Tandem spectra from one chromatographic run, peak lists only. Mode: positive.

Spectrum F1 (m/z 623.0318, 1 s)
[186.9648, 9];[267.9360, 6];[331.9558, 7];[349.9643, 8];[371.3127, 6];[391.9769, 6];[393.9705, 14];[412.0006, 7];[413.9818, 14];[414.9485, 8];[415.9718, 37];[455.9868, 15];[457.0033, 6];[475.4209, 7];[475.9922, 23];[477.9899, 41];[478.9970, 6];[540.0059, 51];[541.0117, 12];[541.0703, 6];[558.0153, 27];[623.0345, 100]

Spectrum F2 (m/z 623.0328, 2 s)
[227.9622, 8];[290.9200, 14];[329.9521, 11];[331.9552, 14];[333.9497, 9];[351.9614, 11];[393.9710, 21];[395.9757, 11];[413.9830, 13];[415.9751, 13];[416.9667, 12];[455.9915, 29];[457.9839, 8];[475.9978, 31];[477.9896, 31];[494.0085, 8];[520.0007, 8];[540.0057, 98];[541.0031, 15];[558.0148, 27];[559.0117, 16];[623.0339, 100]

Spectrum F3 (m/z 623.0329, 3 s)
[204.9774, 6];[243.9448, 7];[267.9420, 6];[269.9420, 8];[311.9493, 9];[333.9441, 8];[351.9646, 11];[353.9496, 6];[371.9683, 10];[393.9714, 25];[413.9813, 6];[415.9755, 16];[454.0431, 6];[455.9878, 13];[475.9948, 10];[476.9983, 6];[477.9916, 15];[496.0057, 8];[540.0067, 100];[541.0133, 11];[558.0172, 12];[623.0336, 56]

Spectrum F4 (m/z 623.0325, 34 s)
[124.0031, 7];[186.9578, 8];[270.0079, 11];[274.9354, 10];[290.9334, 8];[292.9290, 8];[329.9542, 10];[349.9651, 11];[353.9585, 14];[373.9623, 8];[393.9753, 14];[408.0269, 7];[415.9770, 22];[455.9832, 27];[456.9783, 10];[475.9951, 32];[476.9899, 7];[477.9930, 53];[540.0063, 100];[541.0092, 16];[558.0194, 39];[623.0322, 71]

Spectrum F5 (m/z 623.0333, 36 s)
[129.0608, 9];[247.9317, 11];[269.9354, 11];[310.9998, 10];[331.9550, 23];[352.9406, 14];[393.9712, 33];[411.9762, 10];[413.9811, 26];[415.9765, 16];[433.9807, 12];[455.9865, 23];[456.9914, 12];[457.9857, 14];[475.9962, 10];[477.9888, 97];[478.9967, 16];[540.0078, 96];[541.0161, 22];[558.0158, 52];[560.0267, 9];[623.0349, 100]

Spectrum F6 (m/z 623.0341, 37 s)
[78.0385, 7];[125.9901, 9];[247.9352, 11];[269.9403, 9];[287.9508, 9];[291.9398, 8];[311.9468, 7];[331.9547, 13];[353.9579, 10];[369.9773, 7];[393.9737, 13];[413.9788, 9];[415.9722, 13];[455.9851, 10];[475.9959, 30];[477.9918, 25];[540.0080, 73];[540.1096, 9];[542.0198, 7];[558.0229, 27];[560.0146, 9];[623.0308, 100]

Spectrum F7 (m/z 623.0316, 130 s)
[125.9922, 22];[168.0023, 27];[254.9291, 11];[267.9452, 12];[289.9546, 18];[290.9268, 17];[309.9453, 11];[329.9560, 16];[331.9530, 13];[353.9531, 11];[393.9738, 44];[413.9794, 22];[415.9685, 23];[455.9880, 17];[476.0019, 34];[477.9888, 48];[540.0101, 93];[541.0101, 26];[558.0155, 48];[560.0156, 13];[602.0282, 12];[623.0322, 100]

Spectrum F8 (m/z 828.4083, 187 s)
[86.1008, 6];[214.0889, 7];[214.1538, 9];[241.0845, 6];[242.1508, 27];[260.0969, 6];[276.1202, 15];[319.9357, 6];[341.1469, 10];[341.2198, 9];[470.1736, 10];[471.1624, 8];[488.1991, 100];[489.1999, 31];[490.2071, 8];[553.2919, 7];[569.2692, 8];[587.2654, 21];[588.2736, 9];[681.3482, 7];[683.3854, 7];[828.4077, 7]

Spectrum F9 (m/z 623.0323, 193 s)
[84.0504, 11];[86.0974, 10];[155.0850, 13];[182.9696, 11];[186.9686, 16];[239.9070, 12];[289.9490, 13];[291.9390, 17];[331.9586, 17];[349.9714, 12];[353.9580, 10];[393.9719, 21];[413.9804, 14];[415.9854, 18];[455.9934, 29];[475.9921, 16];[477.9911, 24];[481.2295, 12];[540.0048, 82];[541.0126, 14];[558.0178, 26];[623.0333, 100]

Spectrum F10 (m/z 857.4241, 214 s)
[212.1070, 15];[227.1071, 19];[262.9129, 15];[297.1974, 19];[304.1182, 22];[326.1732, 89];[327.1727, 34];[371.1957, 23];[399.1871, 26];[417.2077, 22];[441.2330, 100];[442.2365, 21];[518.1398, 15];[529.2465, 15];[585.2735, 16];[611.2993, 16];[643.2861, 15];[651.0571, 16];[675.8065, 16];[742.3525, 27];[743.3641, 28];[857.4255, 30]

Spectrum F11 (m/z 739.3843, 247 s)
[86.0983, 27];[115.0380, 20];[173.1277, 18];[185.1661, 16];[199.1808, 15];[200.1361, 14];[221.1322, 18];[227.1760, 13];[269.1715, 16];[277.1603, 20];[326.2457, 16];[357.2228, 13];[432.2474, 13];[441.2705, 15];[471.2650, 13];[483.5913, 15];[502.0585, 15];[593.2739, 14];[623.4642, 15];[644.0137, 100];[645.0166, 25];[646.0030, 18]

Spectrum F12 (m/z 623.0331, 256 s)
[125.9923, 15];[199.1785, 8];[287.9900, 7];[289.9460, 10];[291.9392, 10];[309.9586, 9];[329.9644, 9];[331.9576, 10];[351.9589, 13];[393.9712, 22];[395.9596, 11];[413.9774, 26];[415.9687, 21];[455.9861, 10];[457.9809, 10];[475.9999, 12];[477.9886, 25];[479.0014, 8];[540.0062, 79];[558.0216, 26];[559.0179, 8];[623.0329, 100]

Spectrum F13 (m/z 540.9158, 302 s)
[153.0023, 41];[182.0704, 11];[188.9772, 9];[200.9549, 10];[202.9533, 23];[210.0687, 39];[211.0732, 14];[238.1184, 9];[256.0955, 9];[274.0320, 11];[289.9869, 8];[352.9495, 81];[353.9518, 11];[354.9464, 76];[379.0338, 100];[379.1100, 9];[380.0379, 27];[381.0317, 74];[382.0366, 24];[444.9240, 12];[538.9139, 28];[540.9152, 41]

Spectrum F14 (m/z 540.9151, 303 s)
[121.0273, 5];[153.0016, 28];[154.0044, 6];[200.9555, 21];[202.9520, 19];[209.0595, 9];[210.0695, 47];[211.0734, 15];[274.0322, 8];[352.9495, 74];[353.9513, 12];[354.9469, 76];[355.9466, 7];[379.0348, 93];[380.0381, 25];[381.0323, 100];[382.0352, 33];[444.9252, 8];[446.9193, 10];[459.9471, 7];[538.9177, 14];[540.9147, 45]

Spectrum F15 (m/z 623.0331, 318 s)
[203.9960, 13];[245.9454, 12];[288.9317, 12];[291.9456, 18];[331.9543, 17];[336.9491, 13];[352.9427, 17];[353.9769, 14];[366.8715, 13];[393.9686, 18];[413.9781, 28];[415.9690, 20];[455.9845, 30];[457.9879, 18];[475.9886, 13];[477.9920, 45];[479.0052, 12];[540.0056, 100];[540.0921, 18];[541.0034, 30];[558.0132, 45];[623.0302, 84]

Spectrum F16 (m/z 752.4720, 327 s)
[95.9510, 7];[142.9399, 5];[167.0278, 5];[183.0371, 5];[264.1388, 8];[264.2722, 6];[266.1518, 100];[267.1570, 21];[268.1477, 5];[268.8441, 5];[270.1592, 5];[284.1623, 15];[393.7345, 5];[448.9278, 5];[509.3217, 12];[510.3090, 7];[515.2112, 5];[548.9501, 5];[570.0468, 5];[583.0483, 6];[628.6661, 5];[749.3588, 6]

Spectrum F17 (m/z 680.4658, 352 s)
[116.9177, 34];[293.1437, 21];[309.1169, 32];[362.1845, 34];[365.1071, 23];[365.1717, 27];[373.1463, 23];[437.2136, 27];[438.1987, 20];[439.1980, 23];[462.9052, 22];[475.2828, 25];[496.0241, 28];[507.1180, 20];[539.2418, 28];[620.0001, 23];[623.0314, 21];[625.0640, 20];[641.9799, 27];[672.0449, 21];[678.6986, 22];[680.4639, 100]

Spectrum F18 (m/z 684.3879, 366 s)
[129.0994, 2];[162.9024, 2];[177.8229, 2];[189.1249, 2];[208.2628, 2];[263.1453, 2];[267.1622, 2];[268.1715, 13];[269.1728, 4];[270.0409, 2];[270.0847, 2];[270.1860, 100];[271.1896, 23];[272.1931, 6];[273.2036, 2];[409.6635, 2];[436.9556, 2];[437.1957, 6];[438.1991, 6];[495.1482, 2];[529.1620, 2];[555.0555, 2]

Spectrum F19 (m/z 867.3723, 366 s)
[116.0724, 3];[157.1342, 3];[169.0226, 3];[185.1277, 3];[253.0225, 5];[267.2630, 2];[318.1466, 3];[358.8632, 3];[360.9713, 3];[365.7039, 3];[367.1498, 3];[406.0585, 2];[406.6876, 3];[437.1928, 11];[438.1982, 5];[452.3130, 3];[453.1686, 100];[454.1735, 27];[455.1715, 7];[606.5713, 3];[740.4305, 3];[830.2886, 2]

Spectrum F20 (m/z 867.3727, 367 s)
[171.9164, 4];[204.2007, 3];[223.0492, 3];[242.1478, 4];[249.1671, 4];[293.2358, 3];[416.2114, 4];[433.1205, 3];[437.1936, 14];[438.1985, 6];[450.6996, 4];[451.1597, 4];[451.7045, 4];[453.1697, 100];[454.1732, 20];[455.1682, 11];[556.0535, 3];[601.7343, 4];[603.5300, 5];[617.2614, 4];[777.0370, 4];[782.9106, 4]

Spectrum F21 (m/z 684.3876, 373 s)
[67.0170, 7];[136.0754, 9];[151.0762, 8];[159.0686, 9];[176.9993, 9];[186.1296, 9];[214.1646, 8];[248.8344, 10];[263.0967, 12];[269.1966, 12];[270.1866, 100];[271.1891, 19];[272.2030, 49];[273.2054, 23];[274.2065, 8];[413.2798, 7];[418.7414, 11];[427.1793, 8];[437.2046, 8];[537.8116, 7];[549.1745, 7];[647.2941, 13]

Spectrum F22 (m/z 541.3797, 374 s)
[152.0379, 1];[184.0759, 1];[264.2717, 1];[270.0391, 1];[270.1873, 58];[271.1906, 14];[271.8941, 1];[272.2020, 100];[272.2600, 2];[273.2059, 20];[274.2087, 2]

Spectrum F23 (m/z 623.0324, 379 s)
[99.0307, 11];[129.0497, 11];[245.9471, 12];[288.9387, 10];[329.9567, 17];[331.9510, 13];[332.9584, 12];[351.9653, 17];[373.9644, 11];[393.9702, 19];[413.9726, 12];[415.9822, 26];[455.9866, 25];[457.9925, 16];[458.9832, 10];[475.9970, 14];[477.9902, 32];[540.0071, 97];[541.0167, 19];[558.0183, 28];[559.0231, 12];[623.0323, 100]

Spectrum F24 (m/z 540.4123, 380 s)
[95.0518, 11];[99.0801, 13];[131.9906, 10];[167.1207, 8];[185.1331, 11];[188.9636, 10];[193.0073, 9];[218.9092, 9];[244.8681, 11];[265.9354, 10];[270.1876, 43];[271.1866, 9];[272.2011, 100];[272.2404, 20];[273.2063, 11];[282.1769, 9];[296.9338, 12];[335.1892, 10];[342.2169, 10];[342.9307, 9];[376.9421, 11];[427.9398, 12]

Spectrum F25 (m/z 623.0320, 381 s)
[239.8055, 9];[245.9403, 9];[268.9879, 8];[291.9421, 9];[331.9572, 10];[354.9483, 8];[392.0178, 9];[393.9707, 24];[413.9771, 20];[415.9732, 20];[437.1922, 9];[455.9882, 11];[456.9836, 9];[457.9840, 9];[475.9891, 19];[477.9913, 30];[540.0066, 90];[541.0052, 15];[558.0146, 30];[559.0281, 9];[595.6104, 9];[623.0318, 100]

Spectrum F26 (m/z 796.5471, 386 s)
[130.9990, 11];[135.1171, 12];[155.0975, 23];[174.9794, 12];[196.9293, 13];[199.1897, 18];[204.0842, 17];[276.0993, 18];[297.1633, 15];[336.6794, 24];[358.9836, 16];[474.8366, 15];[488.7726, 14];[524.9132, 12];[577.2943, 12];[598.2185, 13];[637.2944, 15];[682.9830, 12];[737.4366, 14];[747.0005, 16];[758.5793, 16];[796.5472, 100]

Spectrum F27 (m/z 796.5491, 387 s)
[82.9443, 28];[85.0998, 22];[117.0941, 31];[118.9166, 26];[149.0201, 33];[164.9844, 24];[184.0717, 20];[204.0871, 22];[219.1124, 22];[338.2389, 20];[342.8646, 19];[388.2332, 29];[400.9674, 21];[404.2421, 20];[438.1907, 22];[451.1809, 19];[612.2520, 27];[643.1090, 23];[659.6172, 29];[668.9725, 25];[747.9466, 20];[796.5469, 100]

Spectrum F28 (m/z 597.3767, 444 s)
[114.0573, 3];[115.0881, 4];[116.0702, 4];[188.9901, 3];[231.9172, 2];[279.2360, 4];[280.2357, 3];[298.9409, 3];[301.0583, 2];[301.0894, 3];[301.1423, 15];[301.1756, 3];[302.1501, 5];[319.2271, 100];[320.2283, 16];[321.2274, 6];[324.2777, 3];[359.2962, 3];[389.1930, 2];[415.2586, 4];[495.4265, 3];[595.3830, 5]

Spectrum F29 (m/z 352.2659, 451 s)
[44.9866, 9];[98.9828, 11];[99.0603, 8];[119.0770, 9];[125.0007, 17];[147.1053, 9];[159.0685, 52];[161.1311, 11];[172.0771, 54];[173.0856, 31];[184.0758, 28];[186.0911, 11];[198.0923, 11];[199.0970, 13];[200.1051, 10];[215.1403, 8];[217.1363, 12];[243.1539, 9];[254.1557, 9];[264.2718, 11];[290.9152, 9];[352.2654, 100]

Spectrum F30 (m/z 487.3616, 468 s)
[98.1069, 10];[107.0870, 8];[115.0572, 10];[158.1423, 17];[190.0498, 10];[194.0830, 9];[209.1270, 11];[296.1496, 9];[310.2151, 7];[336.3254, 10];[338.2128, 10];[343.2323, 8];[354.2610, 9];[357.2191, 7];[366.3081, 7];[371.1864, 7];[392.3482, 7];[417.2984, 11];[442.3401, 9];[453.3066, 11];[472.3574, 8];[487.3602, 100]

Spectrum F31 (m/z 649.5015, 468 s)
[138.9050, 4];[165.8637, 3];[184.0752, 7];[226.9939, 3];[229.0982, 3];[264.2726, 5];[275.0991, 4];[304.2432, 4];[319.1895, 4];[319.2267, 4];[320.2367, 3];[321.2430, 100];[321.3132, 3];[322.2453, 22];[323.2451, 5];[324.1988, 4];[329.2795, 4];[351.2505, 17];[352.2613, 6];[410.9314, 3];[411.2135, 3];[419.2946, 4]

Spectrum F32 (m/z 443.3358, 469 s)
[102.0915, 11];[104.1068, 12];[146.1112, 12];[189.0892, 12];[201.0764, 12];[207.2454, 10];[243.9884, 12];[264.2635, 12];[271.2060, 12];[280.0769, 14];[283.2636, 16];[284.2682, 17];[300.2861, 14];[309.0818, 13];[340.3217, 14];[340.3658, 12];[343.2286, 12];[367.3398, 10];[368.3196, 11];[378.3517, 17];[399.3047, 10];[443.3364, 100]

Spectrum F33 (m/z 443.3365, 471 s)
[51.9646, 9];[85.0667, 10];[87.1103, 13];[102.0924, 11];[138.1306, 9];[139.0737, 11];[146.0632, 9];[148.1148, 9];[184.1686, 10];[211.1094, 10];[222.0970, 12];[228.0614, 9];[231.0159, 9];[232.0624, 9];[242.1877, 10];[303.0378, 9];[310.3202, 9];[340.3197, 15];[341.3326, 10];[399.2333, 9];[441.4182, 16];[443.3351, 100]

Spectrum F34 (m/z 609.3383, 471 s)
[85.0667, 8];[89.0618, 10];[115.0877, 8];[116.0894, 10];[142.0645, 10];[164.9204, 10];[184.0746, 31];[236.2387, 8];[258.1035, 8];[265.1772, 9];[275.1387, 9];[278.1441, 9];[279.1197, 7];[303.2281, 9];[311.2594, 19];[323.2653, 8];[357.3056, 8];[422.2387, 9];[469.3832, 14];[531.1570, 8];[590.4885, 9];[609.3392, 100]

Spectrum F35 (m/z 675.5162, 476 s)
[95.0167, 4];[95.0903, 4];[120.0636, 4];[151.0759, 4];[171.1090, 4];[185.0764, 4];[268.7919, 4];[314.2717, 4];[319.2282, 4];[320.2234, 3];[321.2416, 100];[322.2448, 32];[323.2510, 5];[339.2843, 4];[351.2513, 4];[377.2667, 30];[378.2681, 18];[388.0755, 4];[440.2017, 4];[506.4905, 4];[577.5128, 4];[663.4448, 3]

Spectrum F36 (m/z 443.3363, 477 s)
[107.0890, 7];[114.8717, 6];[130.0654, 11];[134.9276, 7];[142.1236, 8];[153.0788, 9];[158.0622, 7];[161.0553, 7];[183.0883, 8];[205.0676, 8];[215.1751, 10];[217.2006, 7];[268.2221, 10];[276.0890, 7];[282.2834, 8];[300.2860, 6];[315.2806, 7];[368.3424, 10];[372.2671, 7];[397.1387, 8];[424.3186, 6];[443.3350, 100]

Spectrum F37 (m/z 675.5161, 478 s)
[153.1502, 9];[161.1259, 13];[178.1727, 10];[186.0726, 10];[243.1135, 8];[254.1459, 9];[268.1570, 10];[319.2391, 14];[321.2430, 100];[321.2888, 8];[322.2455, 12];[323.2525, 15];[348.2627, 10];[376.3128, 9];[377.2667, 18];[378.2614, 8];[401.2852, 8];[414.2624, 9];[470.1909, 9];[577.5181, 10];[595.8766, 10];[611.3727, 8]

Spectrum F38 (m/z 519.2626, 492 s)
[99.0108, 7];[109.1021, 8];[187.0257, 8];[209.1414, 7];[215.0849, 8];[242.9897, 7];[251.0545, 7];[264.2619, 7];[281.2692, 8];[293.6918, 10];[307.1097, 14];[308.1200, 8];[320.2203, 8];[331.1977, 7];[407.0240, 8];[416.9494, 8];[419.2215, 7];[437.2336, 7];[465.9379, 7];[477.8211, 8];[508.1703, 9];[519.2615, 100]

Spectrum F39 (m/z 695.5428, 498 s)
[155.0924, 14];[264.2683, 12];[282.2902, 10];[299.2570, 11];[314.2827, 10];[353.2671, 37];[354.2694, 37];[360.1066, 12];[365.2681, 100];[366.2697, 39];[367.2756, 11];[368.3044, 11];[371.2362, 16];[379.2106, 12];[430.0310, 13];[474.2733, 16];[553.2439, 14];[623.2757, 15];[638.4134, 11];[641.3248, 12];[692.4543, 11];[693.5375, 11]

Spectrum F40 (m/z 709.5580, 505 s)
[86.0966, 3];[184.0775, 10];[214.1444, 3];[220.9463, 3];[314.2900, 2];[333.9892, 4];[353.2683, 94];[354.2717, 27];[355.2699, 4];[369.2246, 3];[374.3530, 3];[375.2535, 3];[377.2755, 3];[377.3034, 5];[378.3001, 4];[378.3371, 10];[379.2830, 100];[380.2867, 37];[381.2967, 10];[383.3156, 3];[567.5636, 3];[707.4695, 3]

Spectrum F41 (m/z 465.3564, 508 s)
[102.0874, 14];[135.0500, 13];[140.0670, 14];[141.0687, 13];[186.9494, 15];[194.0773, 14];[228.0913, 15];[238.1213, 13];[260.2058, 13];[274.2556, 12];[283.0353, 17];[311.2952, 21];[321.8193, 12];[349.1907, 12];[353.2344, 34];[368.3517, 46];[369.3541, 15];[398.4510, 12];[423.2807, 13];[430.2535, 15];[463.3140, 12];[465.3533, 100]

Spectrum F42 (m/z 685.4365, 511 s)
[123.1237, 6];[125.0969, 5];[133.0913, 7];[184.0730, 6];[199.7650, 7];[260.1706, 6];[278.2534, 7];[280.2678, 6];[313.2826, 6];[325.2769, 6];[326.0087, 6];[336.2998, 7];[353.2659, 100];[353.3336, 6];[354.2675, 30];[379.2811, 5];[547.4779, 7];[589.4839, 6];[609.3966, 6];[635.1978, 5];[665.4517, 5];[685.4342, 31]

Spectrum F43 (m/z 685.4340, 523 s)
[117.0918, 9];[137.1371, 14];[184.0472, 14];[184.0759, 17];[200.9553, 10];[224.9471, 9];[237.2188, 13];[293.1776, 10];[349.2429, 14];[357.2793, 12];[405.2973, 13];[411.2780, 11];[456.8985, 11];[474.2820, 10];[509.2912, 9];[547.4703, 9];[553.3983, 11];[563.4996, 13];[570.3845, 15];[640.9877, 9];[683.5489, 10];[685.4368, 100]

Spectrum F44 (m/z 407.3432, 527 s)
[94.0797, 7];[124.9970, 7];[129.9931, 5];[131.0833, 6];[134.1093, 7];[145.0178, 6];[156.9747, 8];[170.0786, 10];[182.0859, 11];[183.0875, 5];[183.1047, 9];[184.0760, 14];[198.1306, 6];[218.1599, 5];[264.2736, 14];[265.2810, 5];[281.3494, 7];[321.1532, 6];[334.2728, 5];[363.1045, 8];[404.6577, 6];[407.3434, 100]

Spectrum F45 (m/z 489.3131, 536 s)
[107.0870, 9];[134.0700, 7];[134.1023, 11];[137.0487, 10];[158.0548, 10];[161.0806, 9];[192.0667, 7];[199.0577, 11];[237.0675, 10];[248.1732, 11];[251.0468, 11];[260.1386, 11];[341.2980, 12];[360.2274, 8];[363.1786, 17];[369.3358, 9];[378.7657, 11];[418.2696, 11];[419.2255, 9];[445.3161, 8];[455.2726, 7];[489.3156, 100]

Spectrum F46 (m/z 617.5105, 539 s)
[80.0621, 29];[95.0168, 35];[105.9831, 27];[170.9636, 29];[175.0975, 33];[213.1195, 33];[213.1679, 26];[243.0980, 32];[264.2650, 27];[289.9563, 25];[305.2981, 27];[316.7295, 33];[350.9537, 31];[359.2243, 27];[372.9578, 27];[413.9892, 26];[469.3380, 26];[540.0071, 74];[584.4224, 28];[614.9365, 30];[615.5794, 45];[617.5104, 100]

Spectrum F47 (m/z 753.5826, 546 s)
[86.0938, 7];[109.1041, 7];[146.9830, 28];[184.0725, 66];[204.0852, 11];[309.1656, 7];[313.1384, 7];[327.2194, 7];[338.1835, 7];[358.7535, 7];[381.3024, 17];[384.2322, 11];[393.3019, 11];[395.2766, 100];[396.2809, 29];[551.5114, 8];[573.4859, 23];[573.5341, 8];[694.5223, 8];[697.4777, 13];[751.4832, 9];[753.5871, 8]

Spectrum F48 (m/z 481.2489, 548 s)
[98.9831, 9];[167.0126, 8];[188.0792, 8];[189.0947, 10];[200.0378, 10];[213.0722, 8];[235.0442, 8];[240.1165, 10];[275.0861, 17];[277.3193, 10];[296.3516, 8];[324.2902, 8];[341.3066, 8];[383.0449, 8];[406.2104, 9];[425.1873, 17];[425.2709, 8];[426.1897, 8];[438.2235, 8];[441.3036, 8];[479.5304, 9];[481.2480, 100]

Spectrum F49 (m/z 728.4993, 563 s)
[86.1021, 5];[95.0886, 5];[97.1074, 5];[117.0928, 9];[175.1364, 7];[184.0751, 100];[185.0766, 7];[186.1284, 9];[215.1421, 8];[243.1478, 6];[291.2152, 6];[337.2732, 5];[487.3298, 5];[587.5489, 4];[589.5472, 6];[589.5590, 6];[590.5774, 5];[591.5392, 7];[592.5377, 6];[685.4348, 23];[686.4499, 13];[725.5320, 6]

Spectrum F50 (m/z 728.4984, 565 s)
[113.1335, 4];[133.9710, 5];[142.8807, 4];[169.0741, 4];[175.1340, 6];[184.0750, 100];[185.0274, 4];[185.0772, 6];[186.1273, 7];[195.1478, 4];[215.1509, 4];[235.1675, 4];[439.3476, 4];[589.5422, 8];[591.5353, 7];[633.5625, 4];[685.4385, 16];[686.4416, 11];[687.4427, 6];[726.4703, 6];[726.5279, 5];[728.5090, 13]

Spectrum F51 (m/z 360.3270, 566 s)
[86.0989, 28];[102.0542, 8];[103.0588, 16];[105.0316, 10];[105.0716, 100];[106.0756, 19];[112.0746, 10];[122.0979, 25];[123.1193, 15];[124.9985, 9];[128.0601, 8];[130.0768, 10];[164.1452, 8];[184.0751, 41];[256.2609, 10];[257.2770, 6];[264.2743, 26];[265.2849, 12];[318.2739, 10];[358.3591, 11];[360.3258, 9]

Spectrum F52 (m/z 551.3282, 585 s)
[148.9214, 7];[211.0948, 7];[250.2560, 7];[256.1176, 10];[262.2684, 9];[264.2688, 27];[265.2736, 8];[268.2936, 8];[279.2490, 7];[280.2630, 7];[282.2816, 21];[283.1758, 6];[310.1659, 8];[366.3383, 8];[373.3109, 7];[391.2798, 7];[420.3533, 7];[470.2382, 8];[507.3233, 7];[525.2905, 7];[535.5638, 7];[551.3270, 100]

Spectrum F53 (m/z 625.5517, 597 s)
[115.0883, 20];[115.1083, 9];[141.0663, 17];[159.0810, 14];[224.1843, 9];[264.2726, 26];[331.9521, 13];[338.2674, 9];[351.2976, 11];[369.3117, 22];[370.3097, 13];[371.3336, 14];[393.9696, 11];[415.9673, 14];[455.9872, 13];[477.9907, 13];[478.9869, 14];[539.0057, 9];[540.0098, 33];[622.0309, 100];[623.0254, 50];[624.0327, 15]

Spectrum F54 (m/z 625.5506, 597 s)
[115.0883, 29];[133.0987, 10];[228.9867, 6];[237.2190, 10];[264.2712, 8];[265.2748, 16];[289.9491, 7];[332.9553, 6];[333.2882, 8];[351.2985, 13];[351.3445, 7];[352.2850, 9];[369.3100, 7];[370.3140, 12];[540.0051, 10];[541.0071, 7];[559.0280, 11];[622.0314, 100];[623.0275, 38];[623.5272, 9];[624.0474, 8];[625.5566, 10]

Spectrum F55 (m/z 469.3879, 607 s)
[74.9646, 12];[107.0891, 13];[109.1021, 13];[115.8689, 11];[131.0695, 13];[133.0936, 12];[144.0211, 17];[161.0377, 11];[196.1238, 11];[202.1660, 11];[204.1266, 13];[231.1216, 12];[239.1521, 15];[240.9735, 15];[329.1786, 14];[342.8826, 11];[381.4203, 10];[383.3250, 11];[392.3326, 10];[466.3972, 13];[467.2690, 10];[469.3870, 100]

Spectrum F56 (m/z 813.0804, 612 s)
[116.0720, 16];[117.0928, 42];[176.1333, 14];[184.0752, 100];[184.1143, 15];[185.0801, 33];[186.1245, 36];[187.1204, 14];[215.1488, 17];[233.1768, 31];[235.1644, 16];[244.1663, 27];[255.1669, 15];[260.1685, 14];[291.2166, 37];[291.7186, 14];[292.2220, 15];[302.7050, 29];[618.5984, 17];[634.6091, 16];[796.6521, 33];[810.5957, 45]

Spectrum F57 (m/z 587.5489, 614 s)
[97.1014, 10];[126.1283, 8];[136.0845, 8];[177.0970, 11];[184.0741, 11];[194.9978, 10];[216.1238, 10];[243.1041, 8];[288.2089, 7];[291.2202, 10];[321.2097, 10];[332.2474, 8];[403.2707, 9];[459.3180, 8];[465.3328, 8];[475.9889, 9];[528.3521, 9];[545.3703, 8];[546.3723, 10];[547.3494, 9];[584.5087, 8];[587.5505, 100]

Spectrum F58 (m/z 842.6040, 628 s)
[56.0575, 17];[117.0923, 28];[175.1346, 27];[184.0771, 25];[186.1252, 100];[206.8965, 15];[215.1463, 25];[244.1637, 16];[270.7120, 15];[273.1852, 16];[276.1750, 15];[291.7248, 17];[331.2380, 17];[348.2703, 14];[360.2500, 17];[403.2789, 16];[540.1882, 15];[600.4372, 16];[681.4899, 15];[682.6418, 16];[782.5657, 16];[839.6467, 14]

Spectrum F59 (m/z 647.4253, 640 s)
[179.1079, 13];[209.1614, 12];[218.0834, 11];[234.1839, 11];[249.2546, 11];[254.3108, 13];[262.2570, 32];[264.2697, 100];[265.2734, 19];[282.2796, 34];[334.2143, 17];[353.2701, 12];[479.2322, 14];[480.2378, 11];[535.2968, 29];[593.3756, 13];[596.7943, 12];[609.3152, 11];[610.1153, 12];[645.4365, 21];[645.4805, 18];[647.4227, 42]

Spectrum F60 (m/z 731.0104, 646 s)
[101.1006, 15];[133.0890, 19];[157.1242, 27];[158.1298, 14];[177.1236, 16];[184.0763, 100];[205.1076, 15];[206.1366, 14];[206.1623, 18];[215.1655, 23];[233.1823, 21];[234.1791, 18];[235.1553, 14];[264.1840, 15];[293.2321, 15];[337.2929, 15];[589.5200, 19];[616.5140, 14];[659.5908, 14];[667.4733, 16];[727.9930, 16];[729.4116, 15]

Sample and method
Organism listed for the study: Homo sapiens
Acquired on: maXis
Preparation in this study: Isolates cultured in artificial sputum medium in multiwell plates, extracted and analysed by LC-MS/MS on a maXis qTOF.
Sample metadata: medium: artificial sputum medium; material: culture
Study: CF Strains ASM Media
